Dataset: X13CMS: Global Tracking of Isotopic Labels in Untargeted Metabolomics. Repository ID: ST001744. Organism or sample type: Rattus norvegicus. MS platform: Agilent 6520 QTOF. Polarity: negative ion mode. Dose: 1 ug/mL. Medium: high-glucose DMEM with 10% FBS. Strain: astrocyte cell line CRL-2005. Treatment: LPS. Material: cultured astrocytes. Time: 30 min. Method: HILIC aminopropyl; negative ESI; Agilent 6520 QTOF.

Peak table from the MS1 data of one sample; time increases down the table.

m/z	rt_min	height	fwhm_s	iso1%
740.454	20.81	2.6e3	77	-
176.925	20.81	2.4e3	44	-
971.295	20.82	2.7e3	63	-
822.434	20.82	2.6e3	10	-
674.513	20.84	3.6e3	58	-
911.345	20.84	2.5e3	44	-
210.926	20.84	2.3e3	38	-
734.467	20.86	5.3e3	59	-
795.427	20.86	5.2e3	73	-
823.404	20.86	3.5e3	50	-
881.360	20.86	3.2e3	21	-
1026.270	20.86	2.7e3	27	-
704.544	20.86	2.7e3	14	-
788.483	20.86	2.5e3	19	-
735.464	20.87	4.2e3	62	-
882.359	20.87	3.5e3	52	-
767.435	20.87	3.2e3	67	69
763.443	20.87	2.5e3	66	-
880.393	20.87	2.3e3	10	-
616.549	20.89	5.6e3	75	-
624.537	20.89	2.8e3	81	-
821.448	20.89	2.3e3	9	-
619.544	20.90	7.6e3	72	-
839.503	20.90	3.1e3	68	-
738.457	20.92	5.6e3	74	37
680.498	20.93	6.0e3	75	-
556.594	20.93	5.9e3	84	-
649.523	20.95	6.5e3	75	-
912.338	20.95	4.0e3	70	-
856.373	20.95	2.8e3	72	-
822.410	20.95	2.8e3	40	-
626.096	20.95	2.8e3	53	-
676.507	20.97	7.4e3	60	65
589.566	20.97	6.1e3	71	-
737.459	20.97	4.6e3	70	-
176.013	20.97	2.7e3	20	-
248.042	20.97	2.4e3	23	-
675.534	20.97	2.3e3	12	-
627.655	20.98	5.3e3	56	-
650.520	20.98	5.1e3	72	-
970.294	20.98	4.7e3	74	-
972.289	20.98	3.5e3	76	-
682.058	20.98	2.7e3	57	-
633.648	20.98	2.6e3	54	-
318.934	21.00	3.5e3	16	-
624.099	21.00	2.9e3	51	-
148.980	21.00	2.8e3	132	-
509.742	21.00	2.7e3	59	-
590.565	21.01	6.4e3	74	-
571.695	21.01	3.9e3	58	-
853.383	21.01	2.9e3	50	-
593.560	21.01	2.5e3	73	-
623.100	21.01	2.4e3	59	-
263.051	21.03	2.6e3	100	-
674.586	21.03	2.4e3	4	-
966.321	21.03	2.4e3	40	-
631.650	21.04	5.0e3	54	-
645.587	21.04	2.7e3	16	-
802.409	21.04	2.5e3	77	-
865.480	21.06	7.5e3	58	-
841.500	21.06	3.4e3	69	-
515.734	21.06	3.1e3	53	-
843.496	21.06	2.9e3	58	-
1026.258	21.06	2.5e3	36	-
455.779	21.08	5.0e3	58	-
867.477	21.08	4.3e3	60	-
592.562	21.08	4.3e3	70	-
1028.255	21.08	3.8e3	70	-
163.990	21.09	1.0e4	61	-
685.613	21.09	3.3e3	59	-
1030.248	21.09	3.0e3	72	-
587.570	21.09	2.3e3	71	-
395.823	21.11	5.4e3	58	-
711.037	21.11	2.9e3	55	-
861.486	21.12	7.3e3	57	-
629.653	21.12	6.7e3	56	-
647.527	21.12	5.6e3	74	-
221.948	21.12	4.8e3	60	-
397.820	21.12	3.8e3	57	-
393.826	21.12	3.5e3	54	-
513.737	21.14	5.4e3	53	-
714.033	21.14	2.9e3	54	68
705.497	21.14	2.6e3	8	-
622.540	21.15	6.4e3	77	25
687.611	21.15	4.8e3	58	-
689.609	21.15	3.9e3	58	-
683.055	21.15	2.9e3	54	-
684.056	21.15	2.5e3	51	-
569.697	21.17	3.5e3	55	-
335.868	21.17	3.1e3	62	-
625.097	21.17	3.0e3	59	-
501.640	21.17	2.4e3	11	-
219.951	21.18	7.2e3	61	-
279.906	21.18	5.7e3	52	-
277.909	21.18	5.4e3	60	-
712.035	21.18	3.4e3	56	-
881.366	21.18	2.7e3	30	-
850.392	21.18	2.4e3	30	-
880.363	21.18	2.4e3	15	-
769.994	21.18	2.3e3	38	-
863.483	21.20	8.6e3	58	-
859.489	21.20	4.2e3	58	-
765.438	21.20	3.9e3	69	-
337.865	21.20	3.8e3	60	-
511.739	21.22	5.5e3	55	-
691.606	21.22	2.4e3	53	-
453.781	21.23	6.0e3	58	-
451.784	21.23	3.4e3	56	-
713.034	21.23	3.2e3	59	-
674.523	21.23	3.0e3	7	-
573.692	21.23	2.6e3	58	-
457.775	21.25	2.3e3	57	-
96.968	21.26	9.0e3	145	-
591.564	21.26	5.7e3	72	-
216.036	21.26	2.4e3	109	-
617.548	21.30	4.1e3	72	-
508.621	21.30	4.1e3	81	-
498.635	21.31	7.9e3	84	-
588.568	21.33	4.5e3	70	-
248.045	21.36	2.3e3	100	-
682.497	21.37	2.9e3	79	-
210.929	21.39	5.8e3	53	-
559.591	21.40	2.9e3	69	-
36.967	21.42	1.0e4	280	-
330.751	21.42	9.8e3	81	-
274.790	21.43	3.2e3	88	-
232.892	21.43	2.3e3	8	-
332.749	21.45	2.7e3	78	-
785.484	21.45	2.2e3	40	-
539.136	21.47	2.7e3	65	-
561.586	21.48	4.1e3	67	-
390.707	21.48	3.4e3	74	-
786.505	21.50	2.7e3	53	-
448.665	21.51	6.7e3	79	-
214.835	21.51	2.9e3	90	-
532.606	21.51	2.7e3	58	-
501.636	21.53	3.4e3	66	-
784.511	21.53	2.8e3	46	-
497.673	21.53	2.3e3	75	-
382.719	21.55	8.2e3	79	-
787.473	21.55	3.8e3	75	66
531.607	21.55	2.8e3	36	-
74.962	21.55	2.7e3	114	-
388.710	21.56	1.0e4	78	-
440.677	21.56	9.0e3	79	-
503.629	21.56	3.6e3	72	-
599.551	21.64	2.4e3	11	-
131.045	21.65	4.7e3	64	-
656.508	21.65	2.4e3	11	-
812.391	21.67	7.3e3	12	-
810.393	21.67	7.2e3	13	-
814.392	21.67	4.7e3	13	-
597.553	21.67	2.4e3	12	-
806.404	21.68	3.4e3	14	-
598.548	21.68	3.3e3	8	-
816.395	21.68	2.6e3	17	-
574.564	21.70	7.1e3	13	-
580.555	21.70	6.2e3	14	-
808.397	21.70	5.9e3	12	-
638.513	21.70	3.0e3	12	-
807.436	21.70	2.5e3	10	-
458.647	21.72	9.4e3	17	-
520.599	21.72	8.9e3	16	-
462.642	21.72	7.7e3	18	-
522.597	21.72	4.6e3	16	-
634.519	21.72	4.2e3	13	45
464.638	21.72	3.2e3	18	-
692.479	21.72	2.6e3	14	-
516.606	21.73	8.7e3	15	-
828.365	21.73	5.7e3	12	-
102.956	21.73	2.7e3	185	-
832.370	21.73	2.4e3	21	-
632.522	21.73	2.3e3	10	-
826.368	21.75	6.0e3	13	-
824.370	21.75	4.9e3	9	-
830.365	21.75	3.8e3	12	-
694.474	21.75	2.7e3	15	-
822.376	21.75	2.7e3	16	-
572.567	21.75	2.3e3	15	-
460.645	21.76	9.7e3	18	-
398.693	21.76	3.4e3	20	-
456.651	21.76	3.2e3	20	-
514.608	21.76	2.8e3	14	-
582.551	21.76	2.4e3	14	-
708.458	21.76	2.4e3	8	-
402.687	21.78	7.6e3	21	-
590.539	21.78	5.5e3	18	-
596.529	21.78	4.7e3	15	-
710.448	21.78	3.0e3	16	-
592.535	21.80	8.5e3	18	-
344.728	21.80	8.3e3	23	-
400.689	21.80	7.3e3	21	-
842.342	21.80	5.3e3	14	-
844.339	21.80	5.0e3	15	-
404.683	21.80	4.6e3	21	-
650.492	21.80	3.4e3	14	36
712.442	21.80	2.3e3	9	-
838.355	21.80	2.3e3	7	-
594.532	21.81	8.5e3	17	-
536.574	21.81	7.0e3	21	-
